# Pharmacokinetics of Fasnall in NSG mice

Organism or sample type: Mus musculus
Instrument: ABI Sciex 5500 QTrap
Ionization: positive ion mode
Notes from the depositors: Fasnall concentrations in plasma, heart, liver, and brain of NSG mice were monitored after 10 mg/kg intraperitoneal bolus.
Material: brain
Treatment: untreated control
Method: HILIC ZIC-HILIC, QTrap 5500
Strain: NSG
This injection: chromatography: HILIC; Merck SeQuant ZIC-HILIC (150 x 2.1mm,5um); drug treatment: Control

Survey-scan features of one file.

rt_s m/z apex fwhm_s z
325 122.027 2.4e4 55 -
438 122.027 2.6e4 38 -
538 635.800 2.1e2 12 -
636 60.080 3.7e6 19 -
749 60.080 4.9e4 7 -
